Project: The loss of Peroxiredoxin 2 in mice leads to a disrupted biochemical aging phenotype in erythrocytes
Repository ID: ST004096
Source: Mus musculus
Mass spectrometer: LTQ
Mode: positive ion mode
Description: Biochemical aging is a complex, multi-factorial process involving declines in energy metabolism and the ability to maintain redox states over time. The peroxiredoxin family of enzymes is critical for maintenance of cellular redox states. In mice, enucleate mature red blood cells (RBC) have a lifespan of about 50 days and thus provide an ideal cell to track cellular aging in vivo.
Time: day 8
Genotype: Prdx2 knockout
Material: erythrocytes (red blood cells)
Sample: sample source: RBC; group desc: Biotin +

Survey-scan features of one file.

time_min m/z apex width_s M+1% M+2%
4.84 629.7 1.5e5 4 - -
4.84 633.6 1.3e5 3 - -
4.84 641.9 1.2e5 2 - -
4.84 642.8 1.1e5 4 - -
4.84 228.2 1.1e5 2 - -
4.84 621.7 1.0e5 3 - -
4.84 643.8 9.5e4 4 - -
4.84 555.4 9.2e4 2 - -
4.85 660.6 3.2e5 2 54 -
4.85 659.7 3.2e5 2 - -
4.85 779.2 3.0e5 2 - -
4.85 654.4 2.3e5 2 37 -
4.85 649.7 2.0e5 2 - -
4.85 574.3 1.7e5 2 - -
4.85 789.9 1.5e5 1 - -
4.85 781.0 1.3e5 2 - -
4.85 666.9 1.2e5 2 - -
4.85 648.3 1.0e5 3 - -
4.85 651.0 1.0e5 2 - -
4.85 557.0 9.8e4 2 - -
4.86 667.2 3.2e5 3 - -
4.86 675.4 2.4e5 1 - -
4.86 674.4 2.4e5 2 - -
4.86 581.4 2.3e5 2 37 -
4.86 668.0 2.2e5 2 67 -
4.86 586.9 2.2e5 1 - -
4.86 580.5 1.5e5 2 - -
4.86 563.2 1.5e5 2 - -
4.86 568.1 1.4e5 2 - -
4.86 797.9 1.4e5 2 - -
4.86 796.8 1.3e5 2 - -
4.86 664.5 1.2e5 2 43 -
4.86 569.5 1.2e5 3 47 -
4.86 811.0 1.0e5 4 - -
4.86 806.1 9.6e4 3 - -
4.86 806.9 9.0e4 3 59 -
4.86 593.8 1.9e5 2 60 -
4.86 681.7 1.8e5 3 - -
4.86 682.6 1.8e5 2 - -
4.86 683.4 1.5e5 2 46 -
4.86 599.5 1.4e5 2 - -
4.86 697.2 1.0e5 2 - -
4.86 698.0 9.6e4 2 - -
4.86 693.5 9.4e4 2 52 -
4.86 807.6 9.1e4 2 - -
4.86 679.3 8.7e4 2 50 -
4.87 612.1 1.2e5 4 - -
4.87 704.6 1.1e5 2 - -
4.87 607.5 1.1e5 4 - -
4.87 594.1 1.1e5 4 - -
4.88 290.3 9.3e4 2 - -
4.90 186.2 4.1e5 2 19 -
4.92 225.2 1.6e5 2 23 -
4.92 218.1 9.9e4 2 - -
4.93 394.5 1.1e5 2 - -
4.94 304.3 1.1e5 2 34 -
4.94 344.3 1.0e5 2 34 -
4.94 547.4 9.0e4 2 31 -
4.97 347.0 1.4e5 2 30 21
4.97 346.0 9.5e4 2 - -
5.03 248.0 3.0e5 1 12 14
5.03 231.2 1.2e5 2 - -
5.04 332.4 1.6e5 2 33 20
5.05 292.0 7.2e5 2 16 -
5.05 297.2 3.5e5 2 18 -
5.06 269.2 2.0e5 2 26 -
5.07 232.1 3.6e5 2 15 30
5.07 300.2 3.0e5 2 27 -
5.07 263.9 2.6e5 2 16 -
5.07 215.1 1.4e5 2 - -
5.08 291.2 1.4e5 2 - -
5.08 254.1 1.3e5 2 - -
5.09 302.3 4.2e5 2 29 -
5.10 432.0 2.8e6 2 30 5
5.10 437.3 6.8e5 2 23 7
5.10 431.4 4.0e5 2 - -
5.10 474.0 2.9e5 2 26 10
5.10 850.9 1.3e5 1 - -
5.10 446.2 1.1e5 2 42 -
5.10 149.1 9.0e4 2 - -
5.10 811.1 2.0e5 2 - -
5.10 826.5 1.3e5 2 - -
5.11 400.3 7.7e5 1 33 10
5.11 239.2 1.1e5 2 - -
5.11 217.1 1.1e5 4 - -
5.12 416.0 1.9e5 2 - -
5.12 417.2 3.3e5 2 - -
5.12 426.4 2.5e5 2 33 -
5.12 418.3 2.1e5 3 - -
5.14 262.0 3.8e6 2 13 2
5.14 245.1 1.4e6 2 - -
5.14 267.2 8.9e5 2 17 -
5.14 684.9 1.6e5 2 26 16
5.15 362.2 1.5e5 2 - -
5.15 216.1 1.1e5 2 - -
5.15 367.3 9.0e4 2 - -
5.15 244.1 9.0e4 3 - -
5.16 394.4 1.3e5 12 - -
5.16 387.2 9.9e4 2 - -
5.16 277.9 4.0e6 2 16 3
